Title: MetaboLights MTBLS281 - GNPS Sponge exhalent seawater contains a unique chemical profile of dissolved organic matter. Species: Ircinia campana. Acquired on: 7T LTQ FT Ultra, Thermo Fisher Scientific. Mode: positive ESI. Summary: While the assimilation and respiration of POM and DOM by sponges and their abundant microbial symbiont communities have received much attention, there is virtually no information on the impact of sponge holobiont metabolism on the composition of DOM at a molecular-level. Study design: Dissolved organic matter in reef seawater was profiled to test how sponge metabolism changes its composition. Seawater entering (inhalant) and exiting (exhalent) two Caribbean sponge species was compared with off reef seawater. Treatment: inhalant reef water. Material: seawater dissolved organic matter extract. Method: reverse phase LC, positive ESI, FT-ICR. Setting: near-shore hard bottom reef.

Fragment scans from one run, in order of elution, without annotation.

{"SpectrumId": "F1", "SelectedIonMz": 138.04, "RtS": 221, "mz": [82.0503,95.9277,96.9601,104.0534,105.9633,108.9236,110.0158,110.9656,119.9640,121.0336,129.0303], "i": [12.2,33.4,19.7,3.2,5.9,5.0,33.6,26.7,35.5,100.0,18.0]}

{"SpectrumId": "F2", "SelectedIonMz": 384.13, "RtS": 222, "mz": [320.0726,322.2157,324.0831,325.1276,338.1646,340.0559,348.0473,349.0961,356.0519,362.0480,366.0797,367.0897], "i": [3.9,6.1,6.6,3.2,8.8,11.5,13.2,4.3,3.8,3.3,100.0,20.4]}

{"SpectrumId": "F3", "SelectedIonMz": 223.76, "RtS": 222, "mz": [136.0910,149.0326,150.0405,162.9808,163.9788,164.9587,168.0523,177.0574,178.0702,178.9986,180.0296,180.9790,182.0672,183.0040,188.0482,192.1000,193.1019,195.0000,201.0187,205.0312,206.0577,207.0303], "i": [4.8,5.2,5.3,11.9,7.4,7.7,4.2,21.4,17.7,59.3,14.9,9.3,5.1,4.1,7.3,4.9,4.5,9.9,5.0,94.9,100.0,13.0]}

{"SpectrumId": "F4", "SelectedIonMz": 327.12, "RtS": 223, "mz": [265.0375,267.1026,281.0438,283.0511,291.0645,292.0315,299.0161,308.2139,309.0410,310.0511], "i": [5.1,5.1,15.1,14.7,12.6,3.3,4.6,3.6,100.0,20.0]}

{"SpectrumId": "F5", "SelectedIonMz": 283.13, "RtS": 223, "mz": [165.1005,195.0876,219.1894,220.1849,221.0874,222.1543,223.0276,226.1660,236.9497,238.1628,239.1146,247.0964,248.1061,251.1021,255.2199,256.1277,264.1772,265.0801,266.0264], "i": [3.9,8.1,3.3,3.4,5.2,5.6,4.8,3.6,10.9,3.8,6.7,8.6,3.3,4.6,7.8,3.1,11.2,100.0,17.9]}

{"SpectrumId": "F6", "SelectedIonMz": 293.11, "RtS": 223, "mz": [192.2321,204.1061,205.0730,206.2363,215.1656,229.0484,230.1512,231.1570,232.0932,233.1332,234.0813,246.1034,247.1395,248.1252,249.1679,250.0597,257.0859,261.2451,265.0718,274.1584,275.1710,276.0836], "i": [3.0,3.6,3.4,3.1,3.5,3.1,7.4,8.3,7.5,6.2,7.1,3.7,15.2,13.7,22.0,4.5,7.0,4.9,6.6,39.1,100.0,19.2]}

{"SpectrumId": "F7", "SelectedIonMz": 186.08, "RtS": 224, "mz": [87.9552,97.9126,99.0321,111.8978,115.9952,125.9371,138.0151,139.9371,141.0097,141.9291,144.0689,154.1020,155.9796,158.0094,168.0110,169.0564], "i": [5.4,7.2,3.5,3.7,5.0,23.3,7.2,13.9,4.3,7.0,14.9,4.3,3.4,7.1,100.0,8.2]}

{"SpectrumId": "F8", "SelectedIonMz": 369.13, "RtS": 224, "mz": [305.0563,306.2054,307.0819,308.1328,309.1155,322.1779,323.0547,324.1897,325.1980,326.1894,332.2788,333.0764,350.1113,351.0992,352.0324], "i": [6.2,4.8,4.9,4.0,5.1,4.5,12.9,7.1,12.3,4.5,4.4,8.6,28.5,100.0,25.2]}

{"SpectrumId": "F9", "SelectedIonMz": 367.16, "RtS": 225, "mz": [278.0976,303.0772,304.1398,305.0271,306.1589,307.0958,308.1122,313.0243,321.1810,322.0731,323.1104,324.2118,331.1080,339.0907,348.1594,349.1073,350.1238,358.0285], "i": [3.1,5.0,3.2,8.9,3.7,3.6,4.2,4.1,13.2,9.7,15.2,4.3,18.7,3.1,11.2,100.0,24.8,3.7]}

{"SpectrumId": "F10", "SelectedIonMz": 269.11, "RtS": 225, "mz": [181.0542,195.1088,205.1198,207.0516,209.1177,223.1645,224.1492,225.0969,233.1002,234.1661,237.1828,241.1266,250.2475,251.0941,252.0830], "i": [3.8,3.4,5.6,4.8,10.9,16.1,4.1,12.3,10.5,3.5,4.8,7.7,8.3,100.0,17.2]}

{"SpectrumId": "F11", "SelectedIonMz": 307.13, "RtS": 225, "mz": [206.1674,218.1241,234.1962,243.1244,244.1376,245.0702,246.0901,247.1487,248.0876,260.1583,261.1206,262.0855,263.1467,264.1703,271.1043,278.2454,279.0347,288.1068,289.1099,290.0737], "i": [3.0,3.7,3.9,4.6,7.2,13.0,5.5,10.8,5.5,5.5,10.9,11.2,16.0,8.5,8.6,3.7,4.8,23.9,100.0,24.3]}

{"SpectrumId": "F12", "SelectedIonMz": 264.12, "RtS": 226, "mz": [178.1070,202.1152,204.1311,218.1653,220.1833,222.1104,228.0799,236.1012,246.1102,247.0050], "i": [3.8,5.0,10.3,9.8,13.0,5.0,3.8,5.8,100.0,8.4]}

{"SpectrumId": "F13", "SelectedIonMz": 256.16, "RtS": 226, "mz": [129.9715,157.0661,174.2152,182.1202,194.1276,195.2499,196.0826,196.9469,210.1730,210.9700,212.1346,213.0772,214.1060,220.1050,228.0103,237.0884,238.0631,239.0099,247.1554], "i": [7.0,3.4,4.0,6.1,5.6,3.5,16.4,5.4,13.2,9.3,6.7,3.7,4.8,11.2,6.2,5.1,100.0,31.8,4.3]}

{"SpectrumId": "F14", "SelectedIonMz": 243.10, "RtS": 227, "mz": [100.0719,126.9067,156.1707,169.0602,179.1865,182.1278,183.0944,184.0990,196.1498,197.0435,198.0857,199.0659,200.1741,201.0612,206.9299,210.9370,215.0856,224.0531,225.0716,225.9206,227.0999,233.8926], "i": [5.1,4.3,5.1,3.2,7.2,12.9,14.4,6.4,4.6,23.6,5.3,7.4,3.8,10.9,10.6,6.2,11.1,16.2,100.0,28.1,3.3,7.2]}

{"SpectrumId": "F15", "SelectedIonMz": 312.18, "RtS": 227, "mz": [238.1669,250.2118,252.1095,256.0489,266.1132,267.1269,268.1921,276.0839,276.9691,283.9980,294.0092,295.1253], "i": [26.8,4.8,9.5,3.4,18.8,3.7,14.8,12.8,3.6,6.2,100.0,14.4]}

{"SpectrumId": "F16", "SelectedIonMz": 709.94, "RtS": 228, "mz": [309.1497,454.0403,506.2994,612.3391,629.3279,630.2272,634.0687,645.0988,647.2352,648.4896,656.2123,657.0320,663.3004,665.1991,666.1879,669.4457,672.9234,674.0562,675.0910,690.9619,692.1475,693.1998], "i": [11.2,11.3,16.1,13.4,12.7,19.4,12.1,12.5,15.4,11.2,13.8,24.2,14.6,54.4,19.9,10.6,12.5,25.8,13.4,99.8,100.0,24.0]}

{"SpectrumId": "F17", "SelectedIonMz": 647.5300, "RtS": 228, "mz": [284.0112,324.0204,333.2904,339.0962,487.1117,493.3879,520.2921,567.1458,585.2554,586.2085,601.1631,602.1550,603.0725,604.2629,610.6185,611.2370,612.4220,619.1384,620.4149,627.2836,629.0417,630.1227], "i": [3.6,3.4,4.9,5.6,4.8,3.4,3.3,6.5,5.1,7.9,13.0,5.7,10.2,6.9,7.0,14.8,10.6,3.1,5.0,4.3,100.0,40.0]}

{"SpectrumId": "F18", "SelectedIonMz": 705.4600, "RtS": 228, "mz": [386.0663,515.7330,555.1635,556.8892,565.7003,574.1355,583.3214,608.0078,615.3171,640.9124,643.2082,644.2496,644.9081,659.3168,661.1317,665.6003,668.9387,670.0446,683.3880,687.0880,687.8798,695.7891], "i": [7.3,13.7,6.7,10.9,10.8,6.2,6.1,7.8,12.8,5.9,17.6,18.9,15.7,6.6,27.8,5.7,19.5,33.1,7.5,100.0,11.9,6.2]}

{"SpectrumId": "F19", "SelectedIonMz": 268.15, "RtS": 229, "mz": [180.1399,194.0915,204.0638,206.0301,207.1785,208.1195,208.9964,210.1400,222.2226,223.1183,224.0933,232.1991,238.0878,240.0532,250.0924,251.0888], "i": [4.8,6.6,3.6,7.6,3.2,13.6,3.2,5.2,12.2,4.2,13.7,8.5,5.8,7.3,100.0,14.2]}

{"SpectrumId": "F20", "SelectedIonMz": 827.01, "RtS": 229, "mz": [325.1713,348.0441,378.1859,379.3179,555.1378,570.6382,587.2033,608.9375,657.5026,680.4049,696.1725,738.9149,745.2766,750.9713,774.2216,781.2927,782.2581,783.1750,804.6758,808.2942,809.1172,809.8467], "i": [9.7,12.1,9.9,25.6,10.2,9.2,15.3,13.5,20.7,12.7,13.9,9.5,12.2,13.0,10.6,20.6,12.8,37.5,14.3,76.7,100.0,22.4]}

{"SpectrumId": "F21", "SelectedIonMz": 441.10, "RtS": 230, "mz": [377.0712,378.2763,379.0790,381.1364,394.9729,396.1180,397.0883,398.0306,404.0971,405.0729,405.9910,422.0955,423.1156,423.9823], "i": [4.3,4.0,9.3,5.3,11.6,9.2,10.9,3.2,6.7,14.8,4.1,42.8,100.0,20.3]}

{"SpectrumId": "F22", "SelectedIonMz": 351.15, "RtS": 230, "mz": [262.0331,263.2703,271.1211,273.1732,278.1771,286.9995,288.2009,289.1490,290.0444,291.1765,292.2292,305.1225,306.2408,307.1270,308.1652,315.0653,316.0444,323.0089,332.1975,333.0086,334.1237,341.8297], "i": [4.3,3.9,3.8,3.5,3.8,4.1,5.3,5.6,6.2,6.8,3.9,15.6,12.7,23.7,5.9,9.9,4.1,5.0,12.9,100.0,33.8,3.5]}

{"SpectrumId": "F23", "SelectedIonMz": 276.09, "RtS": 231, "mz": [137.9641,164.1076,186.2374,204.0543,214.1138,215.0312,215.9650,216.9882,218.0541,230.1251,231.1411,232.1743,240.1078,248.0747,257.0089,258.0700,259.0919,267.0478], "i": [3.6,3.2,3.9,4.5,7.7,3.7,10.9,4.2,3.2,20.0,16.4,18.3,6.6,9.3,13.5,100.0,21.2,4.3]}

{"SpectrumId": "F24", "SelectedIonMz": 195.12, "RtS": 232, "mz": [106.9328,132.9558,135.0002,138.0853,149.0303,150.0622,150.9574,152.0097,153.0168,167.0913,176.9891,178.0345], "i": [13.4,100.0,4.7,5.4,8.6,3.8,25.8,3.1,6.2,10.1,87.1,9.5]}

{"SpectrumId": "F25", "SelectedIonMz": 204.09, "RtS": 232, "mz": [125.8938,137.9883,144.0468,158.1849,159.0276,162.0279,167.9850,175.9715,186.0190,187.0767], "i": [34.6,6.3,3.5,5.5,4.6,10.4,34.2,9.1,100.0,8.8]}

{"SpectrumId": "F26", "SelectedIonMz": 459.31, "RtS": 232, "mz": [396.1865,397.1247,399.2104,413.0230,414.1817,415.2021,416.3286,423.0541,424.0513,441.0434,442.0197,442.8147,449.8859], "i": [6.1,3.0,7.3,9.0,5.1,16.4,7.0,12.7,10.3,100.0,43.8,3.1,5.9]}

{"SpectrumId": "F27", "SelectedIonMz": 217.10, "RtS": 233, "mz": [110.9862,127.0357,130.0464,144.9906,146.9521,155.0461,156.0578,156.9395,158.0686,170.9527,172.1239,173.0148,174.0295,175.1176,180.9540,185.0760,186.2407,189.1989,198.1105,198.9512,199.9689,207.0331], "i": [6.0,4.3,4.7,14.0,7.9,20.7,10.2,7.7,5.5,21.2,5.2,32.9,5.6,6.6,7.2,6.3,4.6,26.7,15.1,100.0,41.0,13.6]}

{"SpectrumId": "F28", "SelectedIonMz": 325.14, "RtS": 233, "mz": [263.0654,264.0794,265.0831,268.0712,269.0897,278.9757,280.0445,281.0554,289.1379,306.2848,307.0744,308.0196], "i": [6.5,6.0,4.5,55.6,27.4,15.2,5.3,13.7,7.6,4.2,100.0,15.0]}

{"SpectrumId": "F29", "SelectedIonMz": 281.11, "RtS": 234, "mz": [166.0612,168.1411,207.2250,208.1425,217.1653,219.0251,220.0526,221.0822,222.0492,234.0256,235.0480,235.9945,237.0886,238.1163,244.1835,245.0776,253.1118,262.0840,263.0079,264.0208], "i": [13.8,3.2,3.7,4.5,3.7,8.3,5.4,11.2,3.5,3.4,19.3,4.8,12.1,3.2,3.3,9.8,6.7,13.4,100.0,17.0]}

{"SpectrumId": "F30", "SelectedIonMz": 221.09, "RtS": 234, "mz": [161.0810,164.9655,174.0762,174.9909,177.0772,178.0970,179.0150,191.0955,192.9693,202.1631,203.0033,204.0255], "i": [6.3,5.5,4.7,100.0,3.0,6.3,9.2,5.4,6.3,13.2,75.0,16.3]}

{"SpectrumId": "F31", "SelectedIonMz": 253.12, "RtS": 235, "mz": [164.0500,175.1283,191.1450,193.0825,194.1243,197.0476,206.0299,207.1056,208.1328,209.0258,210.1286,211.1294,217.0655,234.1035,235.0303,236.0193], "i": [5.2,3.0,4.1,6.6,5.7,5.1,4.9,11.7,6.3,18.2,5.6,5.6,4.5,31.0,100.0,20.0]}

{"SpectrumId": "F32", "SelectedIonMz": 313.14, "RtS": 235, "mz": [251.0852,253.0946,267.1291,268.1674,269.1562,276.9436,278.0190,285.1502,295.0975,296.1117], "i": [3.6,4.9,9.9,3.5,9.7,10.2,3.5,4.3,100.0,17.2]}

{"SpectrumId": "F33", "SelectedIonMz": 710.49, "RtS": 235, "mz": [406.2227,567.9963,571.3419,579.2401,606.6513,629.7120,638.7881,650.4470,653.1572,656.2505,664.2768,664.9709,666.0975,667.1025,674.0566,674.7034,675.3451,676.1542,692.0350,693.0399,700.7540,701.5958], "i": [5.1,8.8,4.3,4.3,5.2,4.5,10.6,8.8,6.1,5.2,6.8,4.3,22.3,8.7,9.8,5.2,8.6,4.7,100.0,42.2,13.8,6.1]}

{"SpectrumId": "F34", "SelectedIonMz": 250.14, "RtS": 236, "mz": [169.0391,176.1098,189.0533,190.0437,201.0165,204.0548,206.0059,221.9988,232.0426,233.0011], "i": [7.8,3.5,6.3,4.9,32.2,6.6,9.6,4.1,100.0,6.9]}

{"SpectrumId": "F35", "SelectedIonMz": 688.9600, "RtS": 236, "mz": [299.2656,318.1744,322.3102,395.0577,439.2832,517.4095,532.2950,604.3481,608.3574,609.3240,634.2605,643.1614,644.2549,645.0685,652.0123,653.0078,670.0891,670.6689,671.1991,672.1329,676.7283,680.0432], "i": [6.4,7.1,12.4,10.2,9.3,9.6,6.4,6.8,12.2,10.7,6.1,6.8,29.1,14.1,19.2,17.3,59.7,19.8,100.0,12.3,6.8,16.6]}

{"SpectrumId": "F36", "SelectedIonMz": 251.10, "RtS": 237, "mz": [169.0022,176.1440,177.9060,189.1602,190.0216,190.9896,192.0757,201.0390,201.9199,204.0125,205.0413,206.0796,207.0174,208.1764,215.0019,219.1971,232.0829,233.0435,234.0669], "i": [4.6,3.2,3.3,7.4,6.1,3.2,3.7,14.9,3.1,4.9,10.5,6.5,28.2,3.4,3.9,3.8,52.2,100.0,12.1]}

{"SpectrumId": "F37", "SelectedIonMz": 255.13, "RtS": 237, "mz": [112.0982,138.1306,152.0666,167.0883,181.0986,192.1536,193.1214,194.0066,195.0756,196.1071,208.0392,209.0970,210.1465,211.1310,213.1281,219.1920,222.9299,227.0337,236.1585,237.0367,237.9331,255.1288], "i": [4.7,4.3,7.5,5.2,3.2,4.6,4.4,12.7,10.3,12.1,5.6,17.0,8.6,8.9,4.6,10.5,7.3,8.0,48.9,100.0,25.7,16.7]}

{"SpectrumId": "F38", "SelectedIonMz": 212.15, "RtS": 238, "mz": [151.1065,152.0354,165.9826,167.1131,167.9965,169.0546,169.9878,184.1839,194.0605,195.0452], "i": [3.2,3.6,10.4,3.5,4.7,4.0,5.8,8.4,88.3,100.0]}

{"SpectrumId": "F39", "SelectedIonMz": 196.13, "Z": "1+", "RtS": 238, "mz": [88.9594,89.9170,107.9977,133.0134,133.9610,136.0075,150.0459,151.0394,152.1298,153.9450,154.9856,164.1024,168.0811,178.0621,179.1124], "i": [12.4,22.1,4.0,10.6,26.4,8.0,11.2,3.6,8.3,8.6,5.4,4.1,5.7,100.0,11.4]}

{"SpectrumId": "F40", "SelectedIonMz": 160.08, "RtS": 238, "mz": [86.8805,88.0181,97.9078,101.9307,111.9660,113.9140,114.9859,115.9974,117.9332,118.9044,132.0429,141.9691,143.0329], "i": [7.4,6.6,4.9,5.2,6.1,24.5,3.1,9.6,10.6,12.0,10.2,100.0,13.4]}

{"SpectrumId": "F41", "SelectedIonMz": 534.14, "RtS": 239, "mz": [410.1498,425.0414,470.0316,471.3878,472.1463,473.0981,474.0677,481.0042,488.2159,489.2145,490.1869,491.1399,497.0892,498.0937,499.0175,504.0905,511.2935,515.1050,516.0167,517.0649,518.1031,525.1942], "i": [3.4,3.6,6.7,3.6,5.6,3.5,7.7,6.4,3.4,5.2,10.2,7.1,5.0,9.9,10.5,5.6,4.7,29.0,100.0,31.0,4.1,6.9]}

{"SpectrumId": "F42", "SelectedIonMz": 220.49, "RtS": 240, "mz": [90.0254,156.0866,159.9916,160.9377,162.1679,172.0600,173.9992,174.9614,175.9895,177.1113,178.0001,179.0553,184.1004,184.9996,190.0030,191.9769,193.1954,202.0398,203.0194,204.1061], "i": [21.3,3.6,4.3,3.3,3.9,3.3,23.5,98.4,9.6,10.9,8.5,6.2,17.4,4.4,8.2,6.8,6.6,100.0,71.1,15.5]}

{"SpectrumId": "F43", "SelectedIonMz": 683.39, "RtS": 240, "mz": [358.9845,484.3015,491.0592,495.8421,519.2501,563.2802,565.9009,576.2828,581.0514,602.6337,621.0532,622.0082,623.4557,624.0231,629.1318,635.7332,639.1389,648.8040,665.0511,666.0898,670.6357,673.6121], "i": [9.2,10.4,6.7,10.4,5.7,7.2,7.3,10.0,6.8,6.7,18.3,13.7,7.7,13.2,8.2,6.1,14.0,8.8,100.0,36.5,6.0,10.1]}

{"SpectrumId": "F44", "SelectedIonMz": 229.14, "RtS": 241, "mz": [69.9445,115.9988,128.9786,141.1767,142.0602,147.0791,151.0882,155.0905,164.7970,169.0856,170.0592,183.1097,184.0845,184.9915,187.0179,193.0415,197.0150,200.9400,205.8575,210.9564,211.9789], "i": [14.4,29.4,7.7,5.3,8.5,9.8,3.4,3.2,5.5,10.3,5.1,10.2,14.0,8.7,6.2,10.3,4.2,4.8,4.0,100.0,23.5]}

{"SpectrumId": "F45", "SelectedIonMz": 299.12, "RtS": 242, "mz": [220.0934,227.1711,234.9336,236.0958,237.1225,238.1585,239.0698,239.9847,252.1073,253.1761,254.0708,255.2087,256.0678,262.1201,263.0742,271.1174,280.1327,281.0373,282.0280,289.9597], "i": [3.3,3.3,4.0,5.8,9.4,9.0,11.0,4.2,6.2,18.3,5.6,12.4,4.3,5.8,9.5,4.4,42.3,100.0,25.1,3.4]}

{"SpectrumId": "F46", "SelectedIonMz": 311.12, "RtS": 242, "mz": [182.0598,247.0344,249.0521,251.1440,265.1387,266.0935,267.1165,275.0369,283.1193,293.0068,294.1699,301.9669], "i": [6.5,3.6,3.4,3.5,10.5,4.8,8.3,11.2,5.1,100.0,21.9,3.4]}

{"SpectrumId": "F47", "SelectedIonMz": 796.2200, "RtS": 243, "mz": [306.2033,314.1586,408.8160,480.4043,483.4434,501.4037,590.1669,591.2953,605.0975,616.2738,649.0392,688.2910,710.3270,710.9744,750.1854,751.4042,752.2188,760.2552,760.9210,778.1387,778.8099,779.6685], "i": [13.4,12.4,18.2,28.9,49.4,32.1,37.7,19.8,14.4,35.7,11.1,23.6,15.0,13.3,15.6,17.9,59.5,40.8,23.6,100.0,34.0,11.8]}

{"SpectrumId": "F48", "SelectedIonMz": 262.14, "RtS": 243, "mz": [174.0103,176.1639,184.1941,190.0196,191.0167,200.0883,201.1779,202.0211,202.9573,204.2356,216.0746,216.9896,218.0770,219.1193,220.0545,226.0895,230.0928,233.1747,234.0260,244.0589,245.0350,247.0863], "i": [4.7,3.5,3.3,7.5,4.4,6.0,4.5,15.7,14.0,4.7,24.5,9.3,22.6,5.3,18.4,8.0,4.0,3.4,8.8,100.0,45.2,5.3]}

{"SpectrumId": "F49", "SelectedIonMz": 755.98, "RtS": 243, "mz": [375.0683,378.8332,415.0222,425.8964,515.0656,526.2188,549.0457,619.2556,624.1079,668.9226,694.1400,701.1260,710.0275,711.1921,711.9872,718.9156,719.9822,725.7863,736.7527,737.3182,738.0889,738.9977], "i": [12.0,11.4,14.3,10.7,23.8,12.6,11.0,11.6,10.8,12.2,41.2,16.1,12.4,22.8,41.7,40.1,28.2,18.2,22.0,83.8,100.0,12.0]}

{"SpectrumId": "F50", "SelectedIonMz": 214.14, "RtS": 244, "mz": [111.8619,128.0537,135.9450,138.0107,140.0409,149.9329,154.0082,155.0309,157.9784,166.1584,168.0806,171.9797,178.0759,182.0859,185.9853,196.0574,197.1082], "i": [3.5,3.0,7.4,3.0,9.3,3.1,15.4,3.4,4.9,3.3,30.2,3.6,10.7,4.7,5.3,100.0,8.2]}

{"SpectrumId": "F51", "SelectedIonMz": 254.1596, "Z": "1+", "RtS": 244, "mz": [180.1421,191.9730,194.0529,208.0813,208.9972,210.1926,218.0721,226.0690,235.0825,236.1081,237.1239], "i": [4.1,3.6,3.3,11.4,100.0,4.5,3.1,4.5,13.5,61.4,8.9]}

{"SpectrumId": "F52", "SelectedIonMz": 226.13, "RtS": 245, "mz": [127.9845,165.9837,168.0038,180.1078,182.1119,183.1518,183.9961,184.7800,190.0350,193.9330,198.1921,208.1067,209.0149,216.9645], "i": [3.5,5.1,7.5,12.5,3.0,4.0,4.2,3.3,6.6,4.4,6.8,100.0,62.9,4.8]}

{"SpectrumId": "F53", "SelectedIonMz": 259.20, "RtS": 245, "mz": [93.9644,111.9981,130.0356,171.0609,172.0773,182.0115,189.0327,199.0731,200.1934,212.9096,213.9940,215.0858,223.0157,231.0917,240.0467,241.0412,241.9895], "i": [3.3,100.0,3.2,6.7,5.3,4.2,9.6,4.4,12.5,8.0,3.3,4.3,3.2,6.3,3.4,40.9,11.9]}

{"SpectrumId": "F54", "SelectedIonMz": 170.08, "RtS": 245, "mz": [82.9766,109.9448,110.9289,112.0000,124.0574,126.0261,127.9846,135.1618,142.0377,152.0354,152.9490,161.0771], "i": [3.4,7.9,8.5,6.0,10.6,4.6,34.6,3.1,11.8,100.0,14.8,9.1]}

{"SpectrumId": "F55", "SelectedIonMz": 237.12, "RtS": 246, "mz": [120.0182,163.9331,175.1247,175.9845,176.9745,190.9811,192.0696,193.1091,194.0134,195.1416,209.0419,218.9857,220.0391,228.0888], "i": [13.4,38.7,4.6,3.2,4.0,11.4,7.8,12.1,3.1,5.9,8.6,100.0,14.8,4.9]}

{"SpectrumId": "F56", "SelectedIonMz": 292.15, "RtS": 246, "mz": [228.1006,232.0658,246.1209,247.1186,248.1057,256.0675,257.0118,263.9780,273.0820,274.1624,275.0531], "i": [4.0,3.7,7.9,4.2,9.6,6.9,4.3,3.6,5.1,100.0,15.2]}

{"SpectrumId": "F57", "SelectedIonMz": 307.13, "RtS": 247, "mz": [229.1204,244.2125,245.1192,246.1310,247.1460,248.0529,260.1473,261.0612,262.0143,263.1319,271.0303,277.0378,278.2639,279.1566,288.1223,289.0410,290.1159,307.1294], "i": [3.6,5.0,10.4,4.4,3.8,4.3,3.7,16.3,11.4,11.7,7.2,4.2,4.2,4.4,21.6,100.0,18.6,21.9]}

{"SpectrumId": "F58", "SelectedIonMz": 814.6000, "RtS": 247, "mz": [348.2206,355.1588,381.2195,406.4219,414.0917,508.3067,636.1002,644.0362,650.2949,668.1406,675.8334,719.7828,734.6276,752.0198,770.1487,771.1056,778.6255,783.7956,790.5899,791.9210,795.7156,796.2786], "i": [16.9,10.2,21.3,9.1,40.8,21.4,10.0,9.3,33.9,10.4,23.5,19.6,11.5,28.0,20.5,23.4,12.3,29.4,14.7,21.9,23.0,100.0]}

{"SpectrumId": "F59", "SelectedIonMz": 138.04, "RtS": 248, "mz": [67.0825,82.0220,93.1059,94.0196,95.1100,96.0366,96.8697,103.9317,108.9546,110.0961,111.0805,120.0066,120.9828,123.1003,138.0397], "i": [5.8,9.3,5.5,3.9,6.0,51.2,6.4,2.9,4.3,30.0,16.7,49.3,34.3,5.6,100.0]}

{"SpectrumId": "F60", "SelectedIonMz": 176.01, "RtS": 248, "mz": [125.8589,130.0678,130.9278,131.9680,134.0828,134.9595,139.9438,144.0763,148.0384,154.9396,158.0134,158.9793], "i": [6.1,20.5,6.8,8.2,7.7,3.9,4.0,24.3,13.7,9.4,100.0,8.0]}

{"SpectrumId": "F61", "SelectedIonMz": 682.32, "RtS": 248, "mz": [434.0526,450.1858,482.7076,484.7798,518.1380,574.1868,582.9985,601.9511,620.7003,621.2743,629.0792,636.2895,638.2254,639.4617,646.3069,654.0645,655.6046,663.9156,664.4519,665.0038,665.5568,666.0597], "i": [10.1,6.3,9.5,7.7,11.4,8.7,5.7,6.8,8.5,8.5,7.9,6.9,23.3,6.9,19.6,6.5,5.5,100.0,28.5,18.6,12.2,5.7]}

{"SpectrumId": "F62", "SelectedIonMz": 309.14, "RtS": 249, "mz": [246.1588,247.0915,248.0307,249.2025,250.0390,262.0827,263.1342,264.1826,265.1037,266.0692,272.1241,273.0799,279.1318,290.0811,291.0974,292.0797], "i": [3.6,5.9,3.5,4.6,4.3,4.1,11.2,7.0,10.4,4.5,3.1,9.3,3.2,20.6,100.0,20.2]}

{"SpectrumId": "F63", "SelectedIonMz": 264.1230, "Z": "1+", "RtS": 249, "mz": [150.1559,160.1609,178.1766,190.1186,200.0507,202.1357,204.1724,205.0777,206.1538,218.0710,219.0500,220.0859,221.0865,222.1411,228.1650,232.1443,234.0170,236.0761,246.0653,247.0279], "i": [5.8,4.1,6.0,3.7,3.9,6.8,10.6,3.7,4.9,25.8,4.7,25.0,4.0,5.3,9.4,3.4,3.0,5.8,100.0,15.5]}
